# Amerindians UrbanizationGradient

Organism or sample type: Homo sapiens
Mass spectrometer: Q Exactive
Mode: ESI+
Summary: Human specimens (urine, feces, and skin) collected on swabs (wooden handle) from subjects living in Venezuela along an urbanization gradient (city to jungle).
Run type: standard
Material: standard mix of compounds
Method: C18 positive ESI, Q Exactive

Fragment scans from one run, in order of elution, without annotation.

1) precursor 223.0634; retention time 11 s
++++ (60-100%) at m/z 72.045 / 107.086 / 109.101 / 121.101 / 149.023 / 205.123.
+++ (25-60%) at m/z 81.070 / 95.085 / 135.117 / 223.062.

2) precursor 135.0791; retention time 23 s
++++ (60-100%) at m/z 93.045 / 94.053 / 135.079.
++ (5-25%) at m/z 84.032.
+ (0-5%) at m/z 56.037 / 83.024 / 95.061 / 107.086.

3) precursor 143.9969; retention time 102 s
++++ (60-100%) at m/z 84.960.
+++ (25-60%) at m/z 79.018 / 102.970.
++ (5-25%) at m/z 56.965 / 88.023 / 120.981 / 121.966 / 122.019.
+ (0-5%) at m/z 70.013 / 120.024.

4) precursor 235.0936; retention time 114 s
++++ (60-100%) at m/z 235.094.
++ (5-25%) at m/z 57.070 / 84.960 / 101.059 / 170.958 / 179.107 / 193.931 / 228.961.
+ (0-5%) at m/z 210.952 / 230.958.

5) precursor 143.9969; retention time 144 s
++++ (60-100%) at m/z 79.018 / 84.960 / 88.023.
+++ (25-60%) at m/z 102.970 / 122.019.
++ (5-25%) at m/z 56.965 / 70.013 / 120.024 / 120.981 / 121.966.

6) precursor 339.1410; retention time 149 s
++++ (60-100%) at m/z 339.140.
++ (5-25%) at m/z 73.089 / 153.053 / 159.081 / 227.817 / 269.118 / 277.031 / 320.254.

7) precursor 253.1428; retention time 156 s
++++ (60-100%) at m/z 253.142.
++ (5-25%) at m/z 59.050 / 90.977 / 95.086 / 105.070 / 147.117 / 167.037 / 195.100 / 235.132.
+ (0-5%) at m/z 123.081.

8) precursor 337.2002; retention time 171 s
++++ (60-100%) at m/z 337.198.
++ (5-25%) at m/z 232.929 / 250.939.
+ (0-5%) at m/z 73.946 / 121.919 / 158.911 / 214.917 / 216.097 / 246.145 / 294.998.

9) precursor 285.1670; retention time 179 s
++++ (60-100%) at m/z 285.167.
++ (5-25%) at m/z 84.960 / 97.065 / 112.905 / 123.081 / 220.906 / 227.927 / 247.920 / 268.226.

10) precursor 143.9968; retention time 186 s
++++ (60-100%) at m/z 79.018 / 88.023.
+++ (25-60%) at m/z 84.960.
++ (5-25%) at m/z 56.965 / 70.013 / 102.970 / 120.981 / 121.966 / 122.019.
+ (0-5%) at m/z 97.029.

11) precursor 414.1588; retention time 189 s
++++ (60-100%) at m/z 391.143.
+++ (25-60%) at m/z 84.960.
++ (5-25%) at m/z 301.139 / 373.133 / 409.155.
+ (0-5%) at m/z 72.013 / 89.060 / 102.970 / 353.264 / 384.318.

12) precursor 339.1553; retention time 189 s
++++ (60-100%) at m/z 339.157.
+ (0-5%) at m/z 308.352.

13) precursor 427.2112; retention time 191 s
++++ (60-100%) at m/z 427.210.
+++ (25-60%) at m/z 232.929 / 250.938.
++ (5-25%) at m/z 101.060 / 137.021 / 140.068 / 189.175 / 395.280.

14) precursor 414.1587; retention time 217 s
++++ (60-100%) at m/z 391.143.
++ (5-25%) at m/z 84.960 / 345.138 / 363.148 / 373.132 / 392.148 / 409.153.
+ (0-5%) at m/z 102.971 / 327.128 / 414.161.

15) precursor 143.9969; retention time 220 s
++++ (60-100%) at m/z 79.018 / 88.023.
++ (5-25%) at m/z 56.965 / 70.013 / 84.960 / 102.970 / 121.966 / 122.019.
+ (0-5%) at m/z 97.029 / 120.981.

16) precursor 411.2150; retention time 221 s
++++ (60-100%) at m/z 411.215.
+ (0-5%) at m/z 53.960 / 78.087.

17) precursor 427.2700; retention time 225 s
++++ (60-100%) at m/z 427.266.
++ (5-25%) at m/z 232.929 / 250.939.
+ (0-5%) at m/z 57.022 / 140.068.

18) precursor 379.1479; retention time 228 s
++++ (60-100%) at m/z 379.152.
+ (0-5%) at m/z 76.929 / 95.086 / 147.081 / 157.007 / 190.125 / 241.919.

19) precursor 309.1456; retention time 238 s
++++ (60-100%) at m/z 309.146.
++ (5-25%) at m/z 210.149.
+ (0-5%) at m/z 59.050 / 100.112 / 182.154.

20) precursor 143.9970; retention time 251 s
++++ (60-100%) at m/z 79.018 / 88.023.
++ (5-25%) at m/z 56.965 / 70.013 / 84.960 / 121.966 / 122.019.
+ (0-5%) at m/z 81.014 / 97.029 / 102.970.

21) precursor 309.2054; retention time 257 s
++++ (60-100%) at m/z 309.204.
+++ (25-60%) at m/z 91.054.
++ (5-25%) at m/z 59.050 / 105.070 / 107.086 / 117.070 / 291.197.
+ (0-5%) at m/z 105.034 / 217.101 / 245.070.

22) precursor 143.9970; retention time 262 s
++++ (60-100%) at m/z 79.018 / 88.023.
++ (5-25%) at m/z 56.965 / 70.013 / 84.960 / 121.966.
+ (0-5%) at m/z 81.015 / 97.029 / 122.019.

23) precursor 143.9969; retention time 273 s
++++ (60-100%) at m/z 79.018.
+++ (25-60%) at m/z 88.023.
++ (5-25%) at m/z 56.965 / 70.013 / 84.960 / 121.966.
+ (0-5%) at m/z 97.029 / 122.019.

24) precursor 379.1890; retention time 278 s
++++ (60-100%) at m/z 379.189.
++ (5-25%) at m/z 177.205 / 315.148 / 333.161.

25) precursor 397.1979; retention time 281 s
++++ (60-100%) at m/z 379.315 / 397.198.
++ (5-25%) at m/z 69.045 / 379.268 / 382.777.
+ (0-5%) at m/z 253.734 / 330.318.

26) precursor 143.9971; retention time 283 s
++++ (60-100%) at m/z 79.018 / 88.023.
++ (5-25%) at m/z 56.965 / 70.013 / 121.966.
+ (0-5%) at m/z 81.015 / 84.960 / 97.029 / 122.019.

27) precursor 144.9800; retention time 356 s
++++ (60-100%) at m/z 121.966.
++ (5-25%) at m/z 62.930 / 103.956 / 144.982.

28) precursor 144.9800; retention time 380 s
++++ (60-100%) at m/z 121.966.
++ (5-25%) at m/z 62.930 / 103.956 / 144.982.

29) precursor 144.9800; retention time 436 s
++++ (60-100%) at m/z 121.966.
++ (5-25%) at m/z 62.930 / 103.956 / 144.982.

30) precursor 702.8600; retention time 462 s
++++ (60-100%) at m/z 226.952.
+++ (25-60%) at m/z 90.977 / 158.964.
++ (5-25%) at m/z 362.927.
+ (0-5%) at m/z 294.938 / 430.915.

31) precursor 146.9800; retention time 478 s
++++ (60-100%) at m/z 123.965.
+++ (25-60%) at m/z 124.015.
++ (5-25%) at m/z 64.928 / 88.953 / 105.954.
+ (0-5%) at m/z 97.008 / 122.019 / 123.023 / 142.026 / 146.981.

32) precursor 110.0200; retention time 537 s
++++ (60-100%) at m/z 67.935 / 87.004.
+++ (25-60%) at m/z 85.007.
++ (5-25%) at m/z 67.055 / 68.936 / 68.943 / 88.005 / 96.009 / 97.010 / 105.003.
